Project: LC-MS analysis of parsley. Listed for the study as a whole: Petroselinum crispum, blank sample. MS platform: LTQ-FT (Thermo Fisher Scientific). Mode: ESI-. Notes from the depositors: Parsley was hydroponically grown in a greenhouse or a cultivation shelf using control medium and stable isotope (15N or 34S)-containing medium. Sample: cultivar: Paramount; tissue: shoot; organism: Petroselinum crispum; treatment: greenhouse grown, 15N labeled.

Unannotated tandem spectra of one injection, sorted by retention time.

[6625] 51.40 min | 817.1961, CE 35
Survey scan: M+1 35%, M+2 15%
605.1484(0.106),772.5922(0.167),773.2213(1.000),798.3276(0.035),799.3963(0.067)

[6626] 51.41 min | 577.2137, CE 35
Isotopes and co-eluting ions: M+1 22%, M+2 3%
241.1576(0.214),299.1908(0.046),301.0446(0.047),327.1746(0.044),354.8413(0.040),393.3603(0.038),403.2534(0.032),419.4122(0.084),421.3990(0.146),423.1562(0.035),445.1479(0.117),475.2811(0.091),505.1004(0.041),516.1739(0.038),517.2974(0.487),531.3484(0.108),533.2193(0.839),535.3469(0.724),541.3853(0.043),549.2873(0.177),558.5110(0.134),559.3768(1.000)

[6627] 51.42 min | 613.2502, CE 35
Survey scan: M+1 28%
193.1093(0.109),233.1377(0.177),235.2379(0.080),275.1432(0.457),277.0311(0.087),337.2018(0.537),377.3090(1.000),395.3253(0.292),419.2543(0.184),437.2267(0.224),451.3174(0.103),475.5598(0.076),489.3190(0.068),507.3434(0.404),527.1930(0.239),544.7298(0.079),551.2028(0.078),553.3895(0.167),557.1944(0.161),571.1820(0.111),592.8929(0.071),595.1229(0.751)

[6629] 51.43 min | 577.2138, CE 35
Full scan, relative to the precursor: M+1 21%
241.1832(0.178),299.0388(0.107),301.2152(0.052),327.2543(0.036),355.3705(0.042),373.2274(0.065),407.3411(0.032),411.2543(0.047),419.3481(0.128),421.3157(0.162),445.3437(0.097),475.2488(0.042),489.4402(0.042),515.2711(0.137),517.2906(0.590),531.3752(0.158),533.2101(0.873),534.5568(0.063),535.2936(0.577),541.4256(0.068),549.2281(0.253),559.1878(1.000)

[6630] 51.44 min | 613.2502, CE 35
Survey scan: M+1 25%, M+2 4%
192.9439(0.414),233.1789(0.325),235.1067(0.140),275.1796(0.897),289.1791(0.178),337.1003(1.000),355.3530(0.264),377.4134(0.669),395.3465(0.602),417.4279(0.193),418.3253(0.124),437.2829(0.116),447.2753(0.118),475.3704(0.136),507.2626(0.471),527.2320(0.167),551.4577(0.156),553.2109(0.269),557.1469(0.152),569.3589(0.286),571.2574(0.130),595.0333(0.975)

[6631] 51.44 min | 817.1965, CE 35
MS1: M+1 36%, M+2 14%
605.2890(0.145),655.1490(0.032),665.6614(0.032),773.0407(1.000)

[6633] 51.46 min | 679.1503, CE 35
602.4677(0.116),603.3116(0.548),618.2114(0.043),634.1470(0.293),635.2017(0.209),646.4422(0.274),647.2368(1.000),661.3908(0.035)

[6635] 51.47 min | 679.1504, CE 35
602.2484(0.065),603.2682(0.563),633.6263(0.037),634.3397(0.261),635.2430(0.200),646.1782(0.166),647.1741(1.000)

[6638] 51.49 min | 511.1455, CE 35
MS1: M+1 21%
163.0478(0.143),241.0330(0.034),347.0922(0.061),367.1827(1.000),409.1173(0.152),449.1132(0.040),451.2373(0.031),493.2208(0.182)

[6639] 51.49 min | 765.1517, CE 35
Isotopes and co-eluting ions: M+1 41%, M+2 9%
545.9337(0.034),566.2009(0.038),588.7659(0.070),617.1011(0.097),634.9985(0.048),675.2702(0.037),677.0145(1.000),705.2242(0.033),719.1865(0.042),720.6083(0.200),721.4966(0.058),733.2907(0.031),735.3503(0.031),746.1472(0.046),747.2464(0.105)

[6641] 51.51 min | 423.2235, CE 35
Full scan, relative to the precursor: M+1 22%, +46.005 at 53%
143.1205(0.039),161.0771(0.175),291.1721(1.000)

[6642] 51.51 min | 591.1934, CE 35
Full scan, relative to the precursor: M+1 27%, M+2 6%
289.2905(0.096),295.1270(0.088),325.1162(0.108),415.2887(0.258),424.4454(0.108),427.2501(0.184),428.9990(0.217),437.4570(0.111),441.2119(0.413),445.2233(1.000),453.1057(0.246),467.2252(0.151),529.2405(0.213),531.3184(0.162),545.2114(0.114),549.1676(0.290),555.5429(0.135),559.6848(0.418),560.8901(0.092),563.2957(0.296),573.2808(0.558),573.9146(0.129)

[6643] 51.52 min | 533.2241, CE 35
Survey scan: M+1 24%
156.9589(0.091),175.0233(0.188),201.0684(0.174),315.1852(0.250),341.2423(0.096),353.3649(0.083),355.3168(0.165),371.2644(0.247),377.1598(1.000),395.1374(0.127),399.1553(0.085),411.2800(0.098),415.2375(0.108),417.0455(0.094),429.2504(0.967),447.3080(0.179),471.3214(0.085),473.2632(0.923),491.3127(0.871),499.3065(0.285),503.2787(0.075),515.2112(0.701)

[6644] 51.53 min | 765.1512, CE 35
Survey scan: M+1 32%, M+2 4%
617.1719(0.072),635.3148(0.042),645.2787(0.032),675.2521(0.053),677.1221(1.000),717.2375(0.042),719.0903(0.073),720.7463(0.241),721.7581(0.062),743.3333(0.037),746.1354(0.051),747.2203(0.077)

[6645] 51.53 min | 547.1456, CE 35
199.0322(0.048),241.1169(0.052),253.0431(0.579),295.0654(0.069),299.1060(0.829),502.4035(0.109),503.0217(1.000)

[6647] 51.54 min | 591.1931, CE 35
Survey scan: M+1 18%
295.8670(0.053),337.1745(0.068),379.3024(0.062),413.2902(0.064),415.2466(0.719),441.2667(0.593),445.2368(1.000),465.3398(0.068),467.2840(0.138),471.3348(0.083),503.1448(0.126),511.6572(0.052),518.3448(0.053),529.4149(0.133),531.2433(0.265),539.9196(0.163),546.6071(0.082),547.2404(0.194),549.2730(0.204),560.2684(0.163),563.2714(0.108),573.1944(0.365)

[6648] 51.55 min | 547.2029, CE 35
199.1533(0.041),241.1653(0.040),253.1736(0.381),295.1002(0.056),299.0962(0.768),502.9758(1.000)

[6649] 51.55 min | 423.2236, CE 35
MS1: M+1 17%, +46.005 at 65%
161.0733(0.136),291.1162(1.000)

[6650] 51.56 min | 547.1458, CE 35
199.1312(0.045),241.2237(0.046),253.0576(0.462),295.1789(0.062),299.0475(0.812),385.0068(0.032),502.9997(1.000)

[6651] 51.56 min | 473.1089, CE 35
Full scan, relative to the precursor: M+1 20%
268.2223(0.278),269.1210(1.000),311.1712(0.030),413.1405(0.207)

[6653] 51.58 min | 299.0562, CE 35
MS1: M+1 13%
284.0817(1.000)

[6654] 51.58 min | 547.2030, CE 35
199.2161(0.059),241.1600(0.074),253.1491(0.551),295.1602(0.064),299.0995(0.938),325.1224(0.047),385.1619(0.038),502.4766(0.241),503.0884(1.000)

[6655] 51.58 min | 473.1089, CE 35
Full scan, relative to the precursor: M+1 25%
268.0690(0.192),269.0535(1.000),413.1349(0.180)

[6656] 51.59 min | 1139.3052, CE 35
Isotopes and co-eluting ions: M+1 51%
393.0766(0.449),401.1982(0.385),483.4620(0.483),493.4534(1.000),545.0484(0.761),913.2197(0.384),927.2748(0.189),962.6721(0.269),977.4419(0.732),995.3805(0.761),1047.2202(0.367),1077.4021(0.852),1103.6726(0.408),1107.1333(0.425)

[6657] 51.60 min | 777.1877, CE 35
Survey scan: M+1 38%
733.1693(1.000)

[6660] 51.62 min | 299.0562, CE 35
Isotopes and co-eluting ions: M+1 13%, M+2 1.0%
284.0243(1.000)

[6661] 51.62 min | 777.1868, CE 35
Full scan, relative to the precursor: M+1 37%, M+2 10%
732.4233(0.073),733.1522(1.000)

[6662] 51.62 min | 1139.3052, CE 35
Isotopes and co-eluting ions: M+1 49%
368.8843(0.391),593.6681(1.000),772.5862(0.575),853.6437(0.158),863.7144(0.241),887.3458(0.575),966.0889(0.411),1074.4139(0.209)

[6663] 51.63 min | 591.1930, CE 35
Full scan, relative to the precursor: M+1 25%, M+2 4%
265.9033(0.063),369.3638(0.075),398.4012(0.364),416.4350(0.872),417.9542(0.091),441.2313(0.297),442.2313(0.881),445.2298(1.000),446.3041(0.598),470.8790(0.122),478.2457(0.189),501.3585(0.070),504.2323(0.159),511.0978(0.091),512.2388(0.149),529.3632(0.200),540.3268(0.067),544.5254(0.171),545.4495(0.067),548.4862(0.218),564.2736(0.147),574.2285(0.947)

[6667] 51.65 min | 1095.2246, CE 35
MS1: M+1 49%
503.5221(0.039),587.3837(0.056),611.0078(0.050),619.3381(0.071),633.2010(0.031),663.3231(0.063),919.3341(1.000),947.2815(0.041),949.3715(0.073),957.6881(0.043),1051.5398(0.168),1077.1982(0.172)

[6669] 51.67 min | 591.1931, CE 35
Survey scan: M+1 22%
415.3063(0.210),416.3030(1.000),424.3773(0.271),428.0370(0.115),438.2368(0.084),441.1241(0.158),442.3328(0.521),445.2121(0.549),446.2881(0.750),467.2859(0.128),471.3261(0.096),496.4658(0.075),503.8726(0.132),506.3327(0.084),530.4237(0.310),545.6558(0.180),547.4959(0.206),548.3253(0.582),550.0815(0.095),564.3029(0.078),573.4031(0.326),574.3101(0.326)

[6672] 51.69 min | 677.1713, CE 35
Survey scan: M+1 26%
591.1826(0.039),633.2114(1.000)

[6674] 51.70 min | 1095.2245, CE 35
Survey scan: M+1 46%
445.0912(0.045),447.0694(0.031),487.3185(0.042),545.3767(0.032),587.3909(0.064),605.4918(0.069),718.6916(0.033),847.4204(0.032),898.4095(0.055),919.4282(1.000),920.5613(0.442),969.0044(0.035),1033.1879(0.052),1047.2157(0.053),1051.4169(0.336),1052.5408(0.152),1053.3170(0.075),1077.3533(0.096),1078.2649(0.061)

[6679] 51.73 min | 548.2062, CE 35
155.1604(0.059),199.2139(0.532),203.1247(0.031),213.1427(0.038),241.1366(0.487),242.1699(0.043),253.0579(1.000),254.1450(0.158),263.0999(0.102),269.0288(0.481),270.1011(0.085),295.1129(0.127),307.1086(0.076),325.2106(0.263),385.0258(0.171),415.2078(0.106),427.0731(0.082),487.2372(0.118),529.1010(0.067)

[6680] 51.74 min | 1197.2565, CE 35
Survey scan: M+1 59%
571.4119(0.116),684.3549(0.189),903.7196(0.250),975.1610(0.298),1020.0562(0.152),1021.3020(0.211),1037.5190(0.129),1053.5076(0.419),1101.7598(0.394),1153.1976(0.116),1177.2356(0.257),1179.3951(1.000)

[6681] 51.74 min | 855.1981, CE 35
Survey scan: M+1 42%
269.0688(0.216),487.2799(0.228),545.3327(0.656),587.0054(0.270),623.2552(0.632),626.9805(0.204),635.2134(0.196),641.7971(0.317),663.1599(0.315),679.3613(0.483),693.1295(0.430),767.2579(0.570),771.7562(0.282),779.3550(0.220),793.5950(0.259),795.2471(0.231),810.6169(0.308),811.2976(1.000),823.1999(0.187),835.3466(0.194),836.9169(0.688),837.6025(0.247)

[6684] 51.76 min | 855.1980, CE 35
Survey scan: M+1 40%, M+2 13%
485.1107(0.148),544.9464(0.118),585.3694(0.071),587.2147(0.089),605.4218(0.072),623.0993(0.283),629.0381(0.063),649.2761(0.079),675.5063(0.127),679.4647(0.223),681.0179(0.132),704.8165(0.086),725.3128(0.156),757.5585(0.198),765.3731(0.153),769.4411(0.180),810.9762(1.000),813.1584(0.073),820.8336(0.059),823.3288(0.184),833.0276(0.121),837.2191(0.430)

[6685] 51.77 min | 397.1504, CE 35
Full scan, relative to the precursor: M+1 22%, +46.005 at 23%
123.1264(0.036),159.9229(0.087),172.1393(0.057),172.9239(0.030),177.9895(0.064),193.1986(0.095),221.0813(0.048),235.1241(1.000),253.1882(0.050),277.2968(0.119),309.1762(0.096),337.0982(0.058),338.8953(0.032),353.2283(0.200),355.1386(0.043),367.8785(0.057),369.2653(0.038),379.2336(0.194),379.8887(0.044),381.4270(0.059),383.0144(0.045)

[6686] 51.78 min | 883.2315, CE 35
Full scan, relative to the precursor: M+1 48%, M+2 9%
291.1959(0.415),367.1584(0.836),456.7476(0.099),503.1116(0.053),641.3332(0.059),653.4498(0.055),658.7912(0.194),659.4263(0.187),702.9365(0.088),706.4031(0.182),707.4191(0.146),721.5043(0.075),763.2540(0.075),795.6196(0.058),804.8664(0.079),823.3284(0.085),836.8190(0.066),838.6409(1.000),839.4138(0.431),847.2598(0.102),864.5692(0.110),865.4104(0.181)

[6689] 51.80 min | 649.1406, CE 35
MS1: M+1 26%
299.1140(0.046),471.3696(0.083),472.3184(0.259),473.3964(0.213),481.1783(0.111),503.2584(0.110),545.3259(0.075),559.0273(0.055),563.0495(0.072),573.2162(0.141),587.2147(0.083),588.3536(0.193),589.2371(0.275),603.2205(0.042),604.5366(0.240),605.2620(1.000),606.2378(0.108),607.2770(0.337),617.2543(0.157),630.3073(0.101),631.3403(0.395),640.1780(0.044)

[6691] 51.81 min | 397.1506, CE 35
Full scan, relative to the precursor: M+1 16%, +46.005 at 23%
134.9849(0.047),193.1043(0.156),235.2240(1.000),253.1637(0.074),259.2054(0.080),272.1764(0.059),279.1209(0.065),283.1863(0.073),299.0847(0.047),307.0778(0.070),323.0486(0.039),333.4039(0.124),337.1685(0.236),339.0775(0.077),340.0778(0.054),351.1564(0.047),353.1600(0.203),361.4374(0.044),365.3809(0.063),368.1561(0.091),379.2060(0.235),379.9826(0.041)

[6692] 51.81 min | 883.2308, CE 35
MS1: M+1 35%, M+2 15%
273.0433(0.051),291.1214(0.511),367.2122(1.000),368.1432(0.041),410.9979(0.211),485.3585(0.052),636.3000(0.067),659.0110(0.438),688.6893(0.067),707.4940(0.116),711.0035(0.058),718.2394(0.041),725.4694(0.059),728.8770(0.039),765.2726(0.042),797.0698(0.053),838.6297(0.535),839.3467(0.833),853.4845(0.047),860.6608(0.036),864.6153(0.095),865.3347(0.106)

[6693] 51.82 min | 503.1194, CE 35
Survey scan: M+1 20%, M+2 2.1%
283.1288(0.039),284.0837(0.119),285.1312(0.065),298.1871(0.179),299.1732(0.499),300.1174(0.281),341.2198(0.030),443.2201(0.139),444.2049(0.152),488.1947(0.884),489.1455(1.000)

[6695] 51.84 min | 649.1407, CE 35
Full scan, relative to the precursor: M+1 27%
338.2365(0.051),472.2204(0.181),473.3503(0.183),481.2449(0.038),487.3118(0.053),503.1889(0.202),517.1600(0.038),563.0851(0.055),564.1317(0.048),573.3021(0.102),587.1972(0.133),588.2190(0.169),589.2420(0.390),603.3400(0.053),604.4559(0.115),605.2554(1.000),606.2040(0.118),607.1312(0.224),617.2986(0.132),619.1376(0.048),630.2642(0.099),631.3293(0.296)

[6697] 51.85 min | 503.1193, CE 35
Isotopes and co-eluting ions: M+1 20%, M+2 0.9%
284.0546(0.077),285.1709(0.066),298.0672(0.119),299.1546(0.395),300.1324(0.291),443.1461(0.066),444.2634(0.165),488.3499(0.571),489.1619(1.000)

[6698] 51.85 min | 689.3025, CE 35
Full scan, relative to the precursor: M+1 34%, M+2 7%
337.1089(0.032),526.3903(0.129),589.2889(1.000),647.2110(0.032)

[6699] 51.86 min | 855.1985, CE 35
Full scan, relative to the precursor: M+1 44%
477.0716(0.283),546.2413(0.260),623.3079(0.278),624.3774(1.000),652.1497(0.381),680.2929(0.450),684.6424(0.531),694.1408(0.251),715.5803(0.437),719.7102(0.431),737.8909(0.269),748.4973(0.785),767.3391(0.245),780.3598(0.331),795.2861(0.328),808.4013(0.515),810.2720(0.891),812.2368(0.476),813.6555(0.331),822.2055(0.372),826.4803(0.426),838.2424(0.797)

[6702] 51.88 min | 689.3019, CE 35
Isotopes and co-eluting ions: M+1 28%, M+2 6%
526.4263(0.087),589.2719(1.000),629.1956(0.031)

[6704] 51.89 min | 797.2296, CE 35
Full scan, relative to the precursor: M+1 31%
291.1385(0.614),325.0245(1.000),471.0436(0.066),489.1884(0.051),617.2493(0.063),621.3359(0.094),633.1924(0.522),706.4527(0.042),735.2788(0.039),736.5322(0.043),751.3362(0.033),752.4415(0.114),753.3013(0.208),765.2776(0.048),774.8920(0.039),778.4379(0.053),779.4080(0.110)

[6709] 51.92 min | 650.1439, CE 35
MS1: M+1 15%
314.1654(0.179),402.3266(0.203),408.1239(0.163),426.3019(0.142),464.2735(0.169),473.5286(0.342),474.3742(0.200),503.9019(0.164),545.7588(0.177),559.3652(0.183),574.1312(0.165),588.1133(0.577),590.3832(0.382),604.1746(0.148),605.2001(0.209),606.3343(0.870),607.3046(0.221),608.2004(0.189),614.3101(0.223),618.2421(0.305),631.5573(1.000),632.3978(0.705)

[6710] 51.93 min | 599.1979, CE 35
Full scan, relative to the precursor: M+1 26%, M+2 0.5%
199.0553(0.102),200.1323(0.048),285.1228(0.052),286.0926(0.046),373.2153(0.031),374.2908(0.045),399.0751(0.391),400.2514(0.576),417.2616(0.083),418.2729(0.109),555.2545(0.144),556.3123(1.000),582.3198(0.205)

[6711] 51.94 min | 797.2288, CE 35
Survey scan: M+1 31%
291.1144(0.675),325.1688(1.000),417.1428(0.036),431.1664(0.031),471.1390(0.143),617.1298(0.037),619.2767(0.031),620.8649(0.045),633.1370(0.549),752.3279(0.102),753.2881(0.299),765.1920(0.066),779.3561(0.136)

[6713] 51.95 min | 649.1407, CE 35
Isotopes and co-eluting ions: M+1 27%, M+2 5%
300.3174(0.107),314.2068(0.228),408.1495(0.122),455.3825(0.120),464.2792(0.107),473.3444(0.464),504.4979(0.106),518.2286(0.120),570.2454(0.108),573.4085(0.139),587.1768(0.111),588.2844(0.355),590.3721(0.228),605.2604(0.250),606.2613(0.553),607.1275(0.098),608.1455(0.234),613.7827(0.183),617.3015(0.133),618.1542(0.249),631.4261(0.925),632.3737(1.000)

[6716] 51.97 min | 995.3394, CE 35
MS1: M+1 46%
647.3760(1.000),658.2976(0.327),785.7222(0.427),797.7902(0.267),815.5206(0.407),932.9614(0.603),945.0532(0.404),952.2341(0.190),977.3552(0.269)

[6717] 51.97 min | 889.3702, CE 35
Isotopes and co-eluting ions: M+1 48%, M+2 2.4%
315.0080(0.077),519.1968(0.140),545.1013(0.214),563.2692(0.362),589.3251(0.130),673.3625(0.105),693.0779(0.077),709.4778(0.271),713.3590(0.173),739.3282(0.083),755.3717(0.118),766.9321(0.078),780.7588(0.077),783.4901(0.131),800.6447(0.124),801.4360(0.278),827.3614(0.354),841.5189(0.093),844.2776(0.120),845.3328(1.000),857.1843(0.112),871.1240(0.743)

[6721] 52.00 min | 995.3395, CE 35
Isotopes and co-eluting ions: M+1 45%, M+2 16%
337.1803(0.319),563.2476(0.446),656.5574(0.392),657.5086(0.557),684.4700(0.307),755.4542(0.204),791.2701(0.769),799.2440(0.323),813.2697(0.333),832.9720(0.425),912.2336(0.613),933.4043(0.467),950.9988(0.333),962.3085(0.345),976.6658(0.263),977.3400(0.136),980.1095(1.000)

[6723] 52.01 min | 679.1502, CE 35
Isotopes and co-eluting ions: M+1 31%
503.4137(0.073),588.2159(0.146),599.4274(0.039),602.1528(0.075),603.3016(0.165),619.3149(0.045),634.3871(0.715),635.1656(1.000),646.2371(0.105),647.2786(0.339),660.2922(0.073),661.3917(0.224)

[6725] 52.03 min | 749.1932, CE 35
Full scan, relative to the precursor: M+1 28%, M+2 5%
525.2682(0.030),545.2106(0.031),569.1255(0.045),573.4977(0.039),587.0645(0.051),605.4028(0.043),647.1575(0.192),659.0903(0.036),661.1942(0.214),662.9871(0.055),687.2623(0.089),688.7329(0.043),689.4525(0.030),701.2104(0.141),702.9931(0.191),704.4804(0.185),705.1540(1.000),713.1812(0.032),726.5400(0.030),730.3255(0.054),731.2319(0.218)

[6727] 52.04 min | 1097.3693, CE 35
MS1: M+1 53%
453.1493(0.083),485.4561(0.102),533.5157(0.050),535.4578(0.092),563.4502(0.130),579.2211(0.150),593.4331(0.097),607.2146(0.050),651.2482(0.074),920.5770(0.283),921.4473(1.000),935.2904(0.045),953.2788(0.073),977.8381(0.133),1011.0375(0.111),1037.7222(0.208),1049.3623(0.059),1052.2064(0.322),1053.4421(0.737),1067.0170(0.282),1077.3429(0.078),1079.2336(0.481)

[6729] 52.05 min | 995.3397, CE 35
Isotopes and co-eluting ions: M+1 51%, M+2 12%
398.0678(0.275),450.2767(0.160),623.4057(0.160),754.4561(0.224),760.1576(0.098),811.6140(0.377),818.4645(0.160),820.5876(0.186),935.8306(1.000),944.9084(0.278),951.4126(0.198),964.6018(0.325),968.5209(0.173),978.3643(0.198)

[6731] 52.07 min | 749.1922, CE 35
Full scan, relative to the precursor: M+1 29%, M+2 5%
587.1585(0.038),605.1683(0.031),647.2210(0.113),661.1436(0.199),687.2411(0.129),701.1093(0.047),702.1259(0.034),703.1046(0.077),705.0142(1.000),731.2453(0.061)

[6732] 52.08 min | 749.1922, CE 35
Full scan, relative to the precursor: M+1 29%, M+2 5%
494.4648(0.083),525.3625(0.081),526.7873(0.105),537.2558(0.079),554.1754(0.107),573.5905(0.163),574.6210(0.134),605.2676(0.120),647.1156(0.085),647.8674(0.091),660.2289(0.123),662.1866(0.123),688.3021(0.080),701.4088(0.195),702.4857(0.160),703.9232(0.250),705.5613(0.311),706.3218(1.000),728.5532(0.139),731.8237(0.263),732.4990(0.309),733.8090(0.170)

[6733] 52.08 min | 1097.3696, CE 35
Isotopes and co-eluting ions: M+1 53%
515.2597(0.102),563.8279(0.174),589.3198(0.143),634.4834(0.075),683.2452(0.099),729.5114(0.117),807.4540(0.189),809.0293(0.127),860.3262(0.107),899.1017(0.143),919.3754(0.080),920.8896(0.471),921.5796(1.000),968.9880(0.112),1008.5033(0.081),1009.8994(0.143),1037.3356(0.101),1052.6621(0.210),1053.4968(0.207),1063.5500(0.147),1065.5358(0.153),1079.5249(0.253)
